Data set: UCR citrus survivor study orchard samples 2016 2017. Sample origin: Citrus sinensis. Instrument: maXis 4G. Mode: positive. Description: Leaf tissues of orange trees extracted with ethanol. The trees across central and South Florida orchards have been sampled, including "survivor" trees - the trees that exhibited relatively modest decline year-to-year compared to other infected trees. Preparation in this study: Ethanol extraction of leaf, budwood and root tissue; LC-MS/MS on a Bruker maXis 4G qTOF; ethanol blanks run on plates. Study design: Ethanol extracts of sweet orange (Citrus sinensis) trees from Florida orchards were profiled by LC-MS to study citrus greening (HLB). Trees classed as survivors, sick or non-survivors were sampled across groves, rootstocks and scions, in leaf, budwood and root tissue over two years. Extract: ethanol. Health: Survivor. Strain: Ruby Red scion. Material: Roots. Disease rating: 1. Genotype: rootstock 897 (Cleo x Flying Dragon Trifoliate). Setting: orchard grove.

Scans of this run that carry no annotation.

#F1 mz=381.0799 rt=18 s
<MZ>116.072 133.058 157.021 160.077 172.005 173.010 174.093 176.107 182.976 192.023 198.030 203.057 204.079 214.958 216.073 217.121 218.042 231.075 250.040 254.166 265.004 273.041 285.041 302.071 337.100 379.015 379.169 381.077</MZ>
<rel_int>11 4 2 5 2 2 2 3 2 3 4 3 3 2 3 2 3 2 3 3 2 2 2 3 3 3 4 100</rel_int>

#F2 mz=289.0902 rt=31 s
<MZ>84.960 127.037 133.057 203.055 204.883 229.086 229.903 245.121 263.076 271.042 289.086</MZ>
<rel_int>7 20 13 5 12 25 7 10 16 7 100</rel_int>

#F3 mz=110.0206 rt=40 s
<MZ>77.997 87.005 96.009 99.015</MZ>
<rel_int>40 100 63 28</rel_int>

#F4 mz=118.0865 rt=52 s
<MZ>108.959 118.086</MZ>
<rel_int>5 100</rel_int>

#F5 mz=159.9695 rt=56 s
<MZ>84.961 97.968 107.981 113.966 114.972 115.984 137.061 141.955 146.967 148.978 149.983 159.968</MZ>
<rel_int>8 20 9 47 6 9 9 26 6 5 8 100</rel_int>

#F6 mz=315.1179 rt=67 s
<MZ>105.035 148.809 148.958 149.061 150.041 150.067 188.968 193.001 220.872 220.907 225.105 231.902 232.938 240.107 250.935 266.935 294.890</MZ>
<rel_int>8 8 6 100 8 5 4 5 7 9 7 8 8 8 5 9 8</rel_int>

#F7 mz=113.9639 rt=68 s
<MZ>109.957 113.964</MZ>
<rel_int>8 100</rel_int>

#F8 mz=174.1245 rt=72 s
<MZ>87.045 104.013 115.073 128.078 131.930 131.973 132.106 133.924 138.999 150.009 150.970 154.971 159.971 159.994 174.124</MZ>
<rel_int>9 12 8 9 9 13 7 5 11 9 6 17 10 10 100</rel_int>

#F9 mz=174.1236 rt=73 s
<MZ>87.045 87.065 99.860 119.050 124.045 131.929 131.998 132.096 149.943 150.015 151.020 153.201 157.094 168.964 174.124</MZ>
<rel_int>24 7 5 5 4 5 9 7 12 22 6 6 5 10 100</rel_int>

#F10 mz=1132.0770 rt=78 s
<MZ>126.012 211.074 212.079 213.072 214.081</MZ>
<rel_int>3 100 13 23 3</rel_int>

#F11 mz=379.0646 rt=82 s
<MZ>86.097 105.032 121.063 134.083 140.043 147.046 148.049 169.030 180.090 199.060 229.063 233.028 275.044 278.025 308.020 312.970 319.050 331.994 334.951 338.054 347.977 355.061 355.149 361.048 362.253 379.064</MZ>
<rel_int>13 8 10 8 22 17 21 9 13 31 9 61 10 10 11 13 7 9 5 12 10 8 6 10 6 100</rel_int>

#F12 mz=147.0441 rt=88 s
<MZ>90.946 91.055 112.971 113.032 119.051 120.052 125.004 135.029 147.042</MZ>
<rel_int>5 12 9 13 36 11 12 10 100</rel_int>

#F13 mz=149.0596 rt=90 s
<MZ>86.018 116.000 117.088 131.052 132.003 149.063</MZ>
<rel_int>8 13 5 13 21 100</rel_int>

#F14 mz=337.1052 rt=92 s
<MZ>90.970 96.044 146.959 147.045 148.046 184.048 186.111 200.893 229.800 239.070 246.043 276.000 313.056 315.919 321.225 335.164 337.102</MZ>
<rel_int>2 2 2 63 4 2 2 2 2 2 2 2 2 2 2 2 100</rel_int>

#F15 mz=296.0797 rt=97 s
<MZ>85.028 98.977 112.995 124.988 144.986 158.997 161.014 163.040 164.044 165.041 170.047 185.013 191.024 201.015 203.025 212.033 219.015 237.033 245.031 245.088 255.050 264.059 273.062 274.032 274.065 279.010 285.076 291.044</MZ>
<rel_int>3 3 4 3 3 3 9 100 13 3 3 3 4 4 5 3 4 6 3 3 12 12 63 4 6 3 6 5</rel_int>

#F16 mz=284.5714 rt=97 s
<MZ>116.986 119.049 124.935 131.000 142.999 145.047 149.136 158.992 159.034 161.017 163.040 164.044 177.006 200.981 203.026 203.214 207.082 226.999 233.035 234.991 252.976 255.057 260.028 264.062 272.037 273.062 275.054 277.000</MZ>
<rel_int>4 8 4 4 6 7 4 5 4 6 100 9 6 4 6 4 5 4 8 9 12 4 6 11 5 27 5 6</rel_int>

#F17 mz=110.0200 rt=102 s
<MZ>86.976 87.004 90.876 90.949 96.009 96.093 99.014 100.038 110.022</MZ>
<rel_int>12 79 7 5 100 4 35 9 10</rel_int>

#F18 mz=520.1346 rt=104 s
<MZ>85.029 133.029 178.027 193.050 194.052 215.031 331.099 355.102 356.104 411.063 501.159 520.134</MZ>
<rel_int>5 2 5 100 12 5 8 38 4 2 5 29</rel_int>

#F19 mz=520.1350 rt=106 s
<MZ>78.029 85.027 97.031 126.968 129.056 133.028 190.024 193.049 194.054 215.032 218.922 235.064 245.034 270.016 303.085 331.103 355.101 356.112 389.104 410.982 465.113 466.056 466.152 472.905 498.998 501.165 502.149 520.140</MZ>
<rel_int>3 3 3 3 3 4 3 100 7 6 3 2 3 3 5 11 65 9 3 3 3 3 4 3 4 11 4 6</rel_int>

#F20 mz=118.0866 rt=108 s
<MZ>106.500 118.085</MZ>
<rel_int>6 100</rel_int>

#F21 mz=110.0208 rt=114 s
<MZ>78.000 82.994 87.005 96.010 98.016 98.999 99.016 100.015 105.022 110.020</MZ>
<rel_int>14 2 100 38 8 5 5 7 8 7</rel_int>

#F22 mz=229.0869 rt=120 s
<MZ>128.950 128.967 129.952 147.044 150.050 159.045 163.939 175.042 181.947 184.933 186.958 186.983 187.047 204.967 213.055 219.021 219.174 229.089</MZ>
<rel_int>3 2 3 4 5 7 4 9 2 1 11 4 2 10 3 3 3 100</rel_int>

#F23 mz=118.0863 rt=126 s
<MZ>105.522 118.087</MZ>
<rel_int>19 100</rel_int>

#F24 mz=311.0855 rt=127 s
<MZ>112.993 126.970 143.021 146.994 161.037 171.034 173.009 178.026 189.031 193.015 193.049 194.055 195.049 201.007 206.029 219.018 235.060 246.075 251.132 254.924 270.062 278.938 287.048 288.065 291.039 295.044 297.074 300.081</MZ>
<rel_int>7 9 10 8 11 17 16 17 9 12 100 45 11 27 10 14 14 8 8 10 8 8 10 70 25 10 11 17</rel_int>

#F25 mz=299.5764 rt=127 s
<MZ>105.033 111.105 116.070 131.002 137.061 152.022 163.033 175.035 175.142 176.049 178.033 189.008 193.048 200.991 217.982 222.084 225.075 239.030 245.059 246.116 248.911 257.221 257.247 259.039 285.010 287.813 288.999 289.118</MZ>
<rel_int>8 11 11 10 9 13 8 14 8 15 19 8 100 13 9 14 11 17 16 7 8 11 12 8 11 10 14 13</rel_int>

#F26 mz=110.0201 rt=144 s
<MZ>80.998 87.006 95.011 96.009 97.011 110.019</MZ>
<rel_int>8 100 15 96 11 22</rel_int>

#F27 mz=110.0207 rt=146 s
<MZ>78.002 87.004 90.946 96.008 97.006 99.014 104.017</MZ>
<rel_int>9 100 8 35 7 12 8</rel_int>

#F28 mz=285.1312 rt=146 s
<MZ>131.049 142.003 151.096 155.066 156.964 157.078 176.939 181.038 209.190 220.047 225.098 229.052 234.998 247.236 264.079 265.003 265.256 267.204 272.251 276.019 283.068 285.129</MZ>
<rel_int>5 4 6 7 5 6 6 11 7 14 7 6 8 5 7 4 6 7 4 3 6 100</rel_int>

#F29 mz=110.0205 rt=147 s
<MZ>82.997 87.005 93.059 96.010 97.012 99.013 105.016 110.021</MZ>
<rel_int>13 100 18 29 12 15 27 10</rel_int>

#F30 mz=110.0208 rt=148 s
<MZ>77.998 87.005 96.010 99.011 99.944 108.022 110.019</MZ>
<rel_int>10 100 70 18 10 5 9</rel_int>

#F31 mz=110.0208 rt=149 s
<MZ>87.005 96.009 97.027 99.012 105.013</MZ>
<rel_int>100 81 8 25 8</rel_int>

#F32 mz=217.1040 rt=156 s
<MZ>105.035 118.083 121.065 121.111 122.070 134.062 135.064 150.007 151.945 161.037 163.033 170.045 187.079 209.834 217.102</MZ>
<rel_int>8 9 100 9 9 87 17 16 13 11 11 12 7 8 13</rel_int>

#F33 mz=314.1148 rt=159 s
<MZ>98.984 134.008 135.080 144.985 149.002 149.059 191.110 192.063 220.976 222.163 232.938 248.080 250.102 251.083 255.052 263.099 267.038 268.877 273.886 281.107 282.107 284.916 291.899 294.109 298.849 301.077 307.943 310.187</MZ>
<rel_int>7 6 6 4 5 100 11 7 6 6 6 7 7 6 5 8 5 8 5 5 10 8 6 7 6 6 5 6</rel_int>

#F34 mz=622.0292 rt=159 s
<MZ>151.948 167.081 183.965 229.010 231.914 237.034 243.938 248.910 267.936 269.202 287.953 331.957 334.943 337.103 351.956 393.974 394.984 415.959 448.086 465.129 488.146 499.147 517.148 539.994 563.188 584.160 591.172 622.032</MZ>
<rel_int>4 4 3 3 3 3 4 3 4 3 4 4 4 5 5 8 4 5 3 4 4 10 4 7 3 5 6 100</rel_int>

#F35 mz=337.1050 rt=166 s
<MZ>131.072 147.025 203.085 227.024 234.876 237.118 251.007 264.943 265.890 266.967 272.048 279.059 303.986 308.882 312.920 317.091 335.024 337.104</MZ>
<rel_int>4 4 2 3 5 5 3 5 5 4 5 6 4 4 6 4 5 100</rel_int>

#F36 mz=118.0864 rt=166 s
<MZ>112.954 118.088</MZ>
<rel_int>3 100</rel_int>

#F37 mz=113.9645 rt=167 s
<MZ>90.949 104.013 108.959 113.965</MZ>
<rel_int>13 18 8 100</rel_int>

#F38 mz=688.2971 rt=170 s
<MZ>121.069 152.109 175.116 195.083 207.068 213.094 232.137 273.962 274.067 275.074 287.102 337.116 354.973 372.874 375.144 449.238 471.203 479.148 523.123 524.151 526.253 528.260 553.780 624.974 643.318 685.187 686.004 688.291</MZ>
<rel_int>10 21 10 21 20 89 10 12 34 11 9 12 10 10 10 11 8 10 10 10 9 10 9 10 9 30 11 100</rel_int>

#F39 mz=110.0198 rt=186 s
<MZ>87.006 96.010 97.011 99.014 100.942 106.016 110.021</MZ>
<rel_int>99 100 21 76 17 19 24</rel_int>

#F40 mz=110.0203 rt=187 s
<MZ>77.991 87.004 87.044 96.011 97.015 97.855 99.015 99.950 110.017</MZ>
<rel_int>10 100 13 44 9 9 22 19 10</rel_int>

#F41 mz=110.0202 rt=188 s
<MZ>87.005 90.947 95.013 95.939 96.010 98.013 99.012 99.948 105.016 107.020 110.020</MZ>
<rel_int>100 9 16 16 13 17 34 9 10 14 14</rel_int>

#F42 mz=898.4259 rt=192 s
<MZ>200.104 226.119 235.242 243.143 290.139 315.128 318.127 339.160 340.143 357.159 467.223 468.192 503.248 513.252 515.251 525.249 543.242 602.226 643.330 671.295 688.338 742.341 782.336 799.360 870.427 881.406 882.382 898.421</MZ>
<rel_int>8 22 4 4 8 4 4 5 6 21 5 4 4 4 3 3 10 4 4 7 5 5 5 6 5 4 4 100</rel_int>

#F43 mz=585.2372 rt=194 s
<MZ>159.119 173.097 175.111 176.128 187.116 197.134 207.064 227.107 271.170 313.225 357.245 363.229 373.246 381.243 383.262 385.240 399.274 409.234 415.253 427.248 445.259 446.271 456.206 463.268 505.286 526.214 543.230 544.238</MZ>
<rel_int>25 37 21 20 17 27 21 18 21 20 21 21 17 62 39 29 32 28 20 68 63 38 17 38 100 28 29 43</rel_int>

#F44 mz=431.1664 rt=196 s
<MZ>130.046 151.073 153.066 165.071 168.090 183.113 184.066 184.120 185.009 220.918 232.094 242.939 270.036 270.898 272.127 281.057 295.170 297.984 305.100 311.065 327.124 334.942 348.119 378.135 380.994 383.252 383.968 429.254</MZ>
<rel_int>5 4 3 3 12 100 6 19 4 3 6 4 5 4 4 6 4 6 4 2 3 2 5 5 4 5 8 3</rel_int>

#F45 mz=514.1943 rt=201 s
<MZ>111.044 123.114 148.111 159.029 160.109 190.080 192.140 206.118 220.134 237.076 240.104 241.799 248.123 249.133 266.140 267.140 267.931 271.176 283.898 383.952 412.943 426.027 431.036 438.049 451.206 473.113 482.134 485.021</MZ>
<rel_int>12 7 14 9 13 9 27 15 27 6 8 8 12 6 100 36 7 9 7 9 7 6 6 7 7 6 7 8</rel_int>

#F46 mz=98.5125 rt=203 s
<MZ>87.003 98.512</MZ>
<rel_int>69 100</rel_int>

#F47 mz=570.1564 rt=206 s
<MZ>120.050 131.045 147.047 150.069 160.047 169.063 177.034 179.046 198.061 226.051 228.049 231.036 242.059 245.014 246.092 264.077 275.053 288.069 337.110 404.090 405.091 406.091 434.659 477.128 537.029 552.150 554.150 570.152</MZ>
<rel_int>17 17 74 19 13 12 75 29 17 28 12 12 17 15 14 11 32 12 22 100 30 16 12 12 21 86 22 12</rel_int>

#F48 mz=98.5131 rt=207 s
<MZ>86.998 88.024 89.504 98.513</MZ>
<rel_int>15 9 8 100</rel_int>

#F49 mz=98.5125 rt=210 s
<MZ>78.499 84.489 86.505 87.003 87.504 96.011 98.513</MZ>
<rel_int>9 8 12 34 8 25 100</rel_int>

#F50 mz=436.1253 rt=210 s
<MZ>93.963 105.034 131.004 168.088 173.028 195.127 199.115 219.015 223.110 226.868 231.048 256.061 260.046 274.070 275.075 276.072 279.015 310.083 342.936 344.194 346.174 371.088 377.089 389.774 391.080 395.007 396.882 420.286</MZ>
<rel_int>8 10 7 9 11 8 6 8 8 9 6 8 9 100 24 8 11 11 6 10 8 7 8 9 10 9 6 8</rel_int>

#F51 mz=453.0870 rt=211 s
<MZ>161.090 167.083 175.039 176.042 182.165 187.040 187.076 188.041 189.129 203.071 203.152 204.072 215.948 237.007 243.012 244.988 245.041 245.083 245.152 246.084 248.167 253.163 257.118 277.062 299.019 311.087 341.253 403.024</MZ>
<rel_int>4 4 8 4 7 6 8 8 4 100 4 22 5 5 4 4 6 36 5 9 5 5 5 4 4 4 4 4</rel_int>
